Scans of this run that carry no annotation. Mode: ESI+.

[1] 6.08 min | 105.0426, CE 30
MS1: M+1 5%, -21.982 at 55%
61.085[99], 64.061[100], 86.916[73]

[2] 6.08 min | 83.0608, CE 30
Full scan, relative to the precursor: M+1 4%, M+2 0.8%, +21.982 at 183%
55.055[1], 56.050[3], 83.061[100]

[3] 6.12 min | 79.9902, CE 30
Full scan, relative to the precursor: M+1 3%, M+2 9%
53.039[100]

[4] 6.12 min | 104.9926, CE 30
79.908[100], 82.930[97]

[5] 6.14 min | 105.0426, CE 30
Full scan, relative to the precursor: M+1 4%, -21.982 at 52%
56.015[83], 60.081[100]

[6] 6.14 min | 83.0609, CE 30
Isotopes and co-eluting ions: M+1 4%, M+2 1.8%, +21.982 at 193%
56.050[3], 83.061[100]

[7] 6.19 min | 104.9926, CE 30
60.082[73], 61.085[100], 90.969[62]

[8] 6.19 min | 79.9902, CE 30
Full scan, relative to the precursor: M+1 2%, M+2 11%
53.039[100]

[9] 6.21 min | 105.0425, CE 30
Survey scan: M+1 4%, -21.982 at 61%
52.366[74], 53.324[73], 80.171[100], 89.656[82], 94.000[89]

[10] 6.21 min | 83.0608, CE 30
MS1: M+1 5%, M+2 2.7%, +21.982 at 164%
55.055[1], 56.050[3], 83.061[100]

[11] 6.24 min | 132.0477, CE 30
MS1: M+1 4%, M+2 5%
72.045[91], 132.048[100]

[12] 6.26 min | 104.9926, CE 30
50.106[83], 58.189[94], 60.737[92], 61.829[93], 64.059[100], 93.338[90]

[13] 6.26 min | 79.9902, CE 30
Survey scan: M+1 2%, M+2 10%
53.039[100]

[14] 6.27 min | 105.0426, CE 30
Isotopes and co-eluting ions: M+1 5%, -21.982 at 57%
64.952[83], 100.956[100]

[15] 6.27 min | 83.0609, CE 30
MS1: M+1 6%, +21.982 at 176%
55.055[1], 56.050[3], 83.061[100]

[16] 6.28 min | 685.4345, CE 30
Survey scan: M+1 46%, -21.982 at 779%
685.435[100]

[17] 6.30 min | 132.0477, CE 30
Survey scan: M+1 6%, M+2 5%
72.045[78], 132.048[100]

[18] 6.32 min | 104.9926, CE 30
67.935[92], 94.088[100]

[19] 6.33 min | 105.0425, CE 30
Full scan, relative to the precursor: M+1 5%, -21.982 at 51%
52.056[87], 60.081[83], 61.085[100]

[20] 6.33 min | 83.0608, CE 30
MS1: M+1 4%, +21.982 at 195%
55.055[1], 56.050[3], 83.061[100]

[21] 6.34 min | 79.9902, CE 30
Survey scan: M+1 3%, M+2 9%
53.039[100]

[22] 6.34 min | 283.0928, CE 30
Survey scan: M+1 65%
136.062[100], 194.009[7], 195.013[14]

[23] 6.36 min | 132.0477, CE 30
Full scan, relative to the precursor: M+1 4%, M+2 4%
72.045[76], 132.048[100]

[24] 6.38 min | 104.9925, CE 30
58.899[96], 89.945[89], 94.078[100]

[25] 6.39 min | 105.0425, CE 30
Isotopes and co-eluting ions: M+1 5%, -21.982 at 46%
69.010[100], 92.071[97]

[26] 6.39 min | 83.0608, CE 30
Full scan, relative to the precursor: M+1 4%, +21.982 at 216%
56.050[3], 83.061[100]

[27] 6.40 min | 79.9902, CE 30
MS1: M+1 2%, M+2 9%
53.039[100], 64.891[29]

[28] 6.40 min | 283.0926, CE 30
136.062[100], 194.009[8], 195.013[11]

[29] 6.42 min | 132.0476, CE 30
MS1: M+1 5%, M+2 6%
72.045[80], 132.048[100]

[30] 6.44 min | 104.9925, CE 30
57.215[70], 77.512[100], 86.855[86]

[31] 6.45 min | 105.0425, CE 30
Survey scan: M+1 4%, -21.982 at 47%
50.937[74], 60.081[100]

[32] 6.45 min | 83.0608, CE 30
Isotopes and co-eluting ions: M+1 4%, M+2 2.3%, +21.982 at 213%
56.050[3], 83.061[100]

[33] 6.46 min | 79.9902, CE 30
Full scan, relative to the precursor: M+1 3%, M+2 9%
53.039[100], 63.052[34]

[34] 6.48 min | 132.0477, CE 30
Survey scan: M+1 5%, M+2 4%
61.968[7], 72.045[99], 73.048[100], 105.070[7], 119.142[6], 119.988[6]

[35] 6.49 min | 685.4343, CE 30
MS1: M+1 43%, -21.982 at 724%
670.412[1], 685.435[100]

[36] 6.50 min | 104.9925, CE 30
54.399[83], 56.394[94], 59.571[68], 64.745[76], 67.269[72], 69.285[71], 72.558[77], 74.240[70], 76.396[100], 77.689[79]

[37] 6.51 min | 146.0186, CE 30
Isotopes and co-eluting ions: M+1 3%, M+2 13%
59.965[17], 86.097[82], 121.966[39], 122.970[18], 123.964[15], 128.143[100]

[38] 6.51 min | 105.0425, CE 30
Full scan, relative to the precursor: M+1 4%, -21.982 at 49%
60.081[100], 61.085[88]

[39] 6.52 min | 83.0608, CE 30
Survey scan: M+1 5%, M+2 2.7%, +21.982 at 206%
56.050[3], 83.061[100]

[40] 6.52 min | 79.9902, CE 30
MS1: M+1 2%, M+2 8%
53.039[100]

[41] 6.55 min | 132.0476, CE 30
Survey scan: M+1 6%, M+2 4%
72.045[80], 132.048[100]

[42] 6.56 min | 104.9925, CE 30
56.918[71], 64.907[100], 90.041[80]

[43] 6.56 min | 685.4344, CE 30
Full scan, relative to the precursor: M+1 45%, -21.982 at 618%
670.410[1], 685.435[100]

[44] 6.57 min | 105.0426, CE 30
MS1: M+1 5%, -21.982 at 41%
58.240[88], 61.085[92], 99.506[100]

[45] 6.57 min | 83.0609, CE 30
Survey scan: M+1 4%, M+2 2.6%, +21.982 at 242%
55.055[1], 56.050[3], 83.061[100]

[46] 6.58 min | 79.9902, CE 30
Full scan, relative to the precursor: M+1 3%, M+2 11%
51.032[27], 53.039[100]

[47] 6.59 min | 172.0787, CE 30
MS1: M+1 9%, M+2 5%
112.076[4], 172.079[100]

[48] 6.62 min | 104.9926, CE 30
74.043[97], 78.104[90], 88.084[100]

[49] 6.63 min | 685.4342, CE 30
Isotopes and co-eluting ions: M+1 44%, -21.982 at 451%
670.412[1], 685.435[100]

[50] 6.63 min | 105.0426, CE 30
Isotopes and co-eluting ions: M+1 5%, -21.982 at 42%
55.985[80], 61.085[100], 76.908[99]

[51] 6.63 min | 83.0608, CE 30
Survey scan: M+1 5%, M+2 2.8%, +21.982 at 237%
56.050[4], 83.061[100]

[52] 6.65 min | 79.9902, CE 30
53.039[100], 69.880[26]

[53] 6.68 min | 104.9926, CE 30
66.925[80], 71.966[100]

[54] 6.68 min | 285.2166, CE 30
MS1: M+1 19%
156.102[100], 240.232[4], 285.217[14]

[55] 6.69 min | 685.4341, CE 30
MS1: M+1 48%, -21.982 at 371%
670.409[1], 685.435[100]

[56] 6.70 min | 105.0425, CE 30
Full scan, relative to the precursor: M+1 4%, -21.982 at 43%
60.081[100], 69.968[94], 75.032[88], 94.005[89]

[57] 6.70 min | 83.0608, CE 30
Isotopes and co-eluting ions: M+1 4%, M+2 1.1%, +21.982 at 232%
56.050[3], 83.061[100]

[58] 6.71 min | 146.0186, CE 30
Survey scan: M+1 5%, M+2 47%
61.011[53], 86.097[100], 90.072[33], 100.934[34], 102.092[33], 104.993[47], 121.966[76], 122.970[53], 123.965[44]

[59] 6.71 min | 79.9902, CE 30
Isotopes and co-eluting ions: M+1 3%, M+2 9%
53.039[100], 71.057[37], 76.034[35]

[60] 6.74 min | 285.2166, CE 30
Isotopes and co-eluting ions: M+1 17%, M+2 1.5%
156.102[100], 285.217[14]

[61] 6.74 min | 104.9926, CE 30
55.804[98], 64.169[89], 67.152[100], 77.519[97]

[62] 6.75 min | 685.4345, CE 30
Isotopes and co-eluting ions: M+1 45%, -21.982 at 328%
670.409[1], 685.435[100]

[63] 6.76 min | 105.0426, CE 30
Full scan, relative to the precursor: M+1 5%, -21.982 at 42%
68.755[94], 73.751[100], 81.808[98], 91.988[95]

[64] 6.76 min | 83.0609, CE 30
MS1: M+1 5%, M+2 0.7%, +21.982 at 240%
56.050[3], 83.061[100]

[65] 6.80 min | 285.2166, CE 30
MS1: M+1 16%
156.102[100], 285.217[14]

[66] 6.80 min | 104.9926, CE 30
55.985[58], 60.081[100], 74.084[96]

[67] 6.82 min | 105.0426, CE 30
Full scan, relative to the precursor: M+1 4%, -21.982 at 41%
57.297[84], 97.163[100]

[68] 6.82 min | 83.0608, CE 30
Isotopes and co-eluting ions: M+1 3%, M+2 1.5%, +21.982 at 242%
55.055[1], 56.050[3], 83.061[100]

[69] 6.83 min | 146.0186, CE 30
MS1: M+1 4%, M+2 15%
61.011[29], 86.094[25], 86.097[100], 104.993[49], 115.966[29], 121.966[81], 128.144[32]

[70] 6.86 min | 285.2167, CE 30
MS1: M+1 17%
156.102[100], 285.217[14]

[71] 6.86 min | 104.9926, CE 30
60.081[70], 61.085[100], 78.899[80]

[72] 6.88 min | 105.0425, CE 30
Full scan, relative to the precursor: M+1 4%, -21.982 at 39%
51.703[87], 58.335[88], 70.383[98], 70.509[93], 72.947[100], 76.583[93], 101.802[97]

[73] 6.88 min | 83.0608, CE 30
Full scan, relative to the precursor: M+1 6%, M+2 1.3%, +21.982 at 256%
56.050[3], 83.061[100]

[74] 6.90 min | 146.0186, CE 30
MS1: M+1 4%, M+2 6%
82.916[15], 86.097[100], 87.864[17], 121.966[30], 122.970[26], 127.955[14]

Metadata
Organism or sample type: Mus musculus
MS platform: Thermo Q Exactive HF-X Orbitrap
Study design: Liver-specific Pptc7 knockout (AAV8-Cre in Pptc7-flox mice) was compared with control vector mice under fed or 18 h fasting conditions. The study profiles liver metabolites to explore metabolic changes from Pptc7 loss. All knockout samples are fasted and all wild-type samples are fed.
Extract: acetonitrile/methanol/water 4/4/2
Material: Liver
Method: HILIC positive mode
Genotype: wild type
Treatment: fed (control)
Project: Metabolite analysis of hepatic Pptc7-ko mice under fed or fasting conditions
